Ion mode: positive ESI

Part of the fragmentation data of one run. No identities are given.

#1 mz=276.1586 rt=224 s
```text
(90.946 43)
(100.969 39)
(114.984 90)
(118.942 125)
(120.966 48)
(130.977 125)
(132.995 105)
(133.003 39)
(133.949 40)
(136.952 150)
(148.989 92)
(149.024 128)
(153.955 137)
(157.032 43)
(158.971 203)
(159.088 50)
(162.965 40)
(176.893 41)
(176.984 1000)
(177.001 161)
(177.017 37)
(177.989 80)
(178.999 72)
(194.995 226)
(196.004 57)
(197.004 45)
(197.015 37)
(202.999 283)
(204.006 57)
(205.015 37)
(217.055 41)
(218.025 70)
(221.007 74)
(236.027 158)
(236.077 47)
(237.054 43)
```

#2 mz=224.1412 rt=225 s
```text
(77.044 305)
(79.052 241)
(80.057 128)
(90.050 148)
(91.054 838)
(92.068 123)
(93.070 822)
(93.078 296)
(94.071 374)
(102.048 158)
(103.055 143)
(105.031 158)
(110.059 374)
(111.049 138)
(117.949 138)
(119.048 330)
(121.067 542)
(121.078 167)
(122.029 167)
(125.959 143)
(134.975 108)
(135.043 138)
(136.053 108)
(148.963 99)
(149.021 138)
(152.043 94)
(153.014 118)
(157.069 113)
(165.057 1000)
(165.076 138)
(175.120 99)
(179.946 103)
(183.081 113)
(189.088 143)
(220.979 103)
(222.114 138)
```

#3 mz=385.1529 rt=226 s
```text
(88.022 374)
(98.976 66)
(112.036 97)
(118.090 71)
(130.048 114)
(134.025 329)
(136.062 1000)
(137.075 77)
(148.077 74)
(148.858 71)
(168.922 89)
(169.067 77)
(176.031 91)
(178.051 69)
(188.935 66)
(205.034 89)
(207.907 80)
(227.120 66)
(236.922 97)
(246.086 63)
(250.078 86)
(262.984 66)
(272.836 60)
(279.102 60)
(282.889 63)
(283.902 97)
(284.093 71)
(284.901 66)
(297.970 66)
(301.019 80)
(301.053 80)
(310.878 69)
(319.818 74)
(322.045 80)
(347.059 97)
(385.153 74)
```

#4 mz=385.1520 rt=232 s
```text
(88.022 311)
(109.057 40)
(119.034 37)
(134.027 486)
(136.062 1000)
(145.104 31)
(166.994 31)
(184.059 33)
(198.902 33)
(202.092 36)
(218.110 40)
(222.125 41)
(223.094 38)
(223.130 34)
(224.957 31)
(232.063 53)
(239.078 31)
(250.073 154)
(250.098 58)
(270.034 32)
(272.091 53)
(279.908 34)
(285.082 32)
(326.129 36)
(328.195 31)
(347.053 33)
(383.110 34)
```

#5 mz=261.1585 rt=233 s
```text
(89.937 184)
(90.947 1000)
(115.054 184)
(118.940 449)
(122.993 196)
(125.985 177)
(130.979 228)
(134.968 215)
(136.956 652)
(140.943 190)
(142.969 184)
(143.088 240)
(146.974 177)
(149.034 190)
(153.982 190)
(154.998 190)
(158.973 329)
(159.969 917)
(161.011 222)
(166.119 190)
(170.058 443)
(175.116 203)
(176.985 576)
(177.958 285)
(179.003 570)
(181.955 177)
(185.992 177)
(189.008 190)
(196.914 184)
(197.009 266)
(200.081 418)
(201.006 329)
(201.110 196)
(217.981 184)
(220.036 203)
(221.982 196)
```

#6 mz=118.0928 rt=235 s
```text
(77.014 105)
(86.977 105)
(118.094 1000)
```

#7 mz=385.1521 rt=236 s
```text
(88.015 92)
(88.023 113)
(108.024 44)
(109.054 38)
(130.048 44)
(134.027 406)
(134.042 137)
(135.029 41)
(136.062 1000)
(137.048 43)
(163.026 43)
(188.981 44)
(198.015 56)
(203.970 43)
(209.099 44)
(216.078 38)
(227.125 43)
(232.131 41)
(243.002 41)
(244.173 51)
(245.109 38)
(250.075 177)
(250.093 39)
(251.079 41)
(252.980 41)
(256.128 51)
(259.044 39)
(292.910 43)
(298.869 52)
(306.909 41)
(321.883 43)
(333.888 43)
(336.888 49)
(356.040 39)
(360.051 39)
(367.165 39)
```

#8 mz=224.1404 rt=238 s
```text
(73.981 80)
(79.054 120)
(90.046 59)
(91.055 465)
(91.936 69)
(92.061 136)
(92.906 53)
(93.070 519)
(93.081 157)
(94.073 64)
(95.058 120)
(103.053 335)
(105.042 146)
(106.057 48)
(115.056 77)
(116.063 72)
(116.968 64)
(118.962 48)
(119.050 144)
(120.055 90)
(120.947 74)
(121.063 428)
(121.072 90)
(124.041 69)
(124.065 82)
(141.959 56)
(145.076 66)
(157.080 80)
(163.049 77)
(165.057 1000)
(166.040 72)
(166.057 64)
(179.981 45)
(182.933 59)
(183.074 69)
(183.085 66)
```

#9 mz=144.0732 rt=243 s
```text
(72.937 112)
(88.951 117)
(98.059 1000)
(98.090 86)
(100.068 132)
(121.966 213)
(136.957 112)
```

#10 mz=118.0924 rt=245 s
```text
(100.062 667)
(110.963 364)
(114.045 1000)
```

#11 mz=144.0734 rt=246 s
```text
(84.962 41)
(91.056 34)
(98.060 1000)
(98.086 90)
(99.059 119)
(99.065 107)
```

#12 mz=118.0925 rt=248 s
```text
(87.046 412)
(103.053 882)
(105.038 1000)
(106.940 941)
```

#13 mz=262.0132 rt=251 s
```text
(83.045 217)
(98.057 172)
(99.006 229)
(100.968 318)
(120.955 185)
(136.951 592)
(144.065 261)
(146.994 401)
(153.953 172)
(158.974 548)
(159.970 1000)
(161.053 185)
(163.976 248)
(167.004 248)
(176.989 471)
(177.976 191)
(177.996 223)
(178.129 210)
(179.001 369)
(182.044 172)
(184.124 178)
(187.165 172)
(188.996 178)
(192.064 172)
(200.058 198)
(201.006 178)
(201.103 382)
(203.060 178)
(216.109 312)
(216.122 338)
(217.098 178)
(217.116 185)
(218.074 191)
(218.101 210)
(218.124 331)
(222.049 236)
```

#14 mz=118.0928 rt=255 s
```text
(79.008 610)
(93.969 342)
(98.985 659)
(106.039 1000)
(110.908 146)
(113.970 903)
(114.081 146)
(115.010 610)
(115.046 951)
```

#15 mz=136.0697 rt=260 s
```text
(77.933 221)
(105.036 1000)
(110.060 353)
(115.000 118)
(119.035 779)
(119.894 191)
(120.046 471)
(125.006 368)
(125.056 632)
```

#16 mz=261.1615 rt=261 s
```text
(86.096 1000)
(86.940 157)
(90.947 364)
(91.051 162)
(117.071 151)
(118.942 323)
(125.959 151)
(132.051 146)
(132.997 252)
(135.946 283)
(136.954 227)
(141.081 151)
(148.047 162)
(148.986 273)
(153.955 242)
(156.979 162)
(158.970 338)
(159.968 470)
(159.989 197)
(161.009 288)
(176.984 682)
(177.070 157)
(179.023 247)
(193.043 167)
(193.982 167)
(194.996 348)
(195.079 151)
(197.006 263)
(197.010 389)
(197.030 157)
(201.964 151)
(202.097 177)
(203.095 151)
(218.062 157)
(219.022 151)
(236.018 187)
```

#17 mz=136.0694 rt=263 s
```text
(91.051 41)
(94.043 100)
(107.060 73)
(109.051 68)
(113.056 46)
(119.037 1000)
```

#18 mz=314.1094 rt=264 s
```text
(97.029 273)
(119.035 54)
(136.061 1000)
(136.088 31)
(137.045 63)
(137.062 114)
(143.015 36)
(164.057 156)
(164.074 31)
(178.070 64)
(278.070 43)
(296.079 97)
```

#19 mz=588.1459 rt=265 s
```text
(136.069 409)
(138.068 234)
(183.086 394)
(185.981 270)
(191.996 336)
(195.876 226)
(197.099 234)
(207.991 416)
(225.998 358)
(226.008 358)
(232.106 248)
(235.986 431)
(238.166 226)
(241.999 365)
(243.888 226)
(249.011 693)
(249.998 343)
(250.018 234)
(250.031 343)
(253.991 365)
(254.961 234)
(261.997 372)
(263.004 234)
(265.210 255)
(267.056 234)
(268.012 606)
(268.104 503)
(279.061 255)
(280.012 467)
(340.030 905)
(341.033 365)
(423.024 277)
(423.046 226)
(440.078 292)
(453.035 307)
(453.057 1000)
```

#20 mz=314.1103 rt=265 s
```text
(97.028 246)
(119.035 44)
(136.062 1000)
(137.066 57)
(164.056 123)
(178.072 54)
(248.080 31)
(296.081 69)
```

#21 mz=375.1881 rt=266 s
```text
(93.056 166)
(117.059 146)
(119.035 88)
(127.054 83)
(130.064 86)
(151.980 80)
(154.048 105)
(156.069 149)
(156.078 171)
(159.064 86)
(165.000 83)
(166.051 86)
(167.073 146)
(169.072 122)
(174.001 102)
(183.091 1000)
(183.132 86)
(184.100 229)
(185.108 566)
(186.121 86)
(203.099 83)
(206.130 88)
(229.096 301)
(230.101 182)
(233.043 83)
(239.005 91)
(240.093 99)
(240.138 99)
(246.120 251)
(277.955 91)
(292.143 86)
(327.006 83)
(330.147 88)
(331.172 141)
(332.834 86)
(357.155 86)
```

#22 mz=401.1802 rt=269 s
```text
(83.058 112)
(84.047 175)
(97.029 201)
(121.090 126)
(122.105 115)
(125.028 123)
(136.078 108)
(143.075 119)
(146.062 204)
(148.075 123)
(169.988 115)
(174.054 130)
(180.065 186)
(185.095 145)
(188.040 141)
(222.076 513)
(232.106 178)
(238.070 387)
(239.076 126)
(240.110 156)
(250.118 178)
(256.076 290)
(256.085 242)
(257.109 123)
(305.027 130)
(306.043 130)
(317.002 112)
(317.091 119)
(317.112 662)
(323.128 115)
(329.111 123)
(331.175 112)
(347.121 134)
(350.011 115)
(365.136 1000)
(383.218 126)
```

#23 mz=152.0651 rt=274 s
```text
(79.058 49)
(91.056 56)
(107.036 56)
(109.050 216)
(109.065 62)
(110.034 259)
(110.050 94)
(110.125 51)
(123.030 51)
(125.004 54)
(128.043 64)
(128.055 60)
(134.043 54)
(134.057 51)
(135.029 1000)
(135.040 126)
(135.062 60)
(136.028 58)
(136.052 41)
(142.099 75)
```

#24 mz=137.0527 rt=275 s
```text
(91.057 162)
(93.058 173)
(94.040 318)
(94.090 73)
(96.949 56)
(103.053 117)
(107.044 201)
(109.051 134)
(110.035 1000)
(110.060 151)
(118.940 145)
(119.034 788)
(125.959 168)
(126.994 67)
```

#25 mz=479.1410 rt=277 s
```text
(99.008 164)
(112.046 169)
(128.034 207)
(163.088 146)
(169.047 155)
(171.994 141)
(182.079 150)
(189.084 160)
(193.088 164)
(196.062 263)
(202.040 146)
(227.021 141)
(242.059 216)
(244.077 150)
(245.056 164)
(248.039 141)
(270.056 146)
(278.982 150)
(289.944 146)
(294.137 155)
(295.196 155)
(306.124 155)
(325.403 221)
(329.325 164)
(345.031 141)
(350.102 230)
(375.163 141)
(390.186 146)
(415.090 1000)
(415.108 625)
(416.100 146)
(419.088 197)
(431.068 150)
(433.101 408)
(433.119 258)
(461.100 150)
```

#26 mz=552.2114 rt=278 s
```text
(85.027 339)
(95.060 259)
(97.047 241)
(113.034 268)
(114.051 482)
(152.056 1000)
(163.065 357)
(163.084 241)
(170.084 232)
(175.017 259)
(176.065 268)
(188.092 232)
(209.059 268)
(232.114 259)
(242.032 357)
(242.063 232)
(251.002 241)
(263.061 286)
(264.886 268)
(272.080 268)
(282.125 303)
(284.095 581)
(297.051 268)
(324.098 277)
(343.157 241)
(353.128 312)
(367.109 277)
(369.174 268)
(392.057 393)
(403.196 268)
(416.060 322)
(423.102 357)
(456.127 250)
(477.191 250)
(483.829 339)
(487.918 277)
```

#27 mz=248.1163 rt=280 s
```text
(78.050 385)
(83.059 356)
(84.043 327)
(92.052 817)
(102.961 317)
(120.038 385)
(120.048 394)
(120.066 298)
(120.957 269)
(121.078 288)
(123.042 308)
(128.895 279)
(129.067 1000)
(130.066 443)
(131.070 298)
(131.970 288)
(147.093 269)
(150.054 298)
(151.978 279)
(157.078 500)
(157.088 327)
(167.008 346)
(173.150 298)
(174.106 288)
(174.982 308)
(182.917 404)
(189.065 366)
(190.081 298)
(201.164 366)
(202.097 875)
(203.066 279)
(212.084 317)
(213.042 308)
(213.954 327)
(219.122 558)
(232.115 606)
```

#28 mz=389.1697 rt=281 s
```text
(84.043 274)
(89.037 283)
(121.026 283)
(121.041 311)
(125.028 274)
(129.055 274)
(143.088 387)
(147.058 321)
(149.024 915)
(150.097 274)
(152.069 330)
(157.072 415)
(168.074 387)
(170.090 519)
(173.124 368)
(185.062 453)
(185.071 406)
(202.101 774)
(202.136 330)
(215.089 349)
(245.987 302)
(251.062 349)
(260.104 1000)
(264.067 311)
(267.166 293)
(290.100 283)
(301.107 330)
(311.094 293)
(312.302 283)
(328.020 283)
(331.139 868)
(346.016 274)
(350.028 321)
(370.107 500)
(371.134 528)
(380.699 311)
```

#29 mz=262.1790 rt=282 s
```text
(80.063 112)
(84.079 101)
(85.027 1000)
(89.936 115)
(90.048 115)
(107.084 105)
(108.129 105)
(118.059 185)
(128.937 119)
(130.085 108)
(131.973 196)
(135.946 189)
(141.956 119)
(143.090 108)
(144.098 210)
(144.958 119)
(146.968 112)
(153.958 371)
(159.960 210)
(159.972 234)
(168.032 122)
(176.970 105)
(176.982 308)
(187.087 154)
(196.989 105)
(203.077 115)
(203.095 287)
(204.001 157)
(204.099 105)
(205.019 234)
(206.066 178)
(221.007 119)
(223.050 105)
(243.098 105)
(247.148 105)
(260.108 203)
```

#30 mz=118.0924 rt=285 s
```text
(72.056 265)
(104.055 970)
(105.036 824)
(106.945 1000)
```
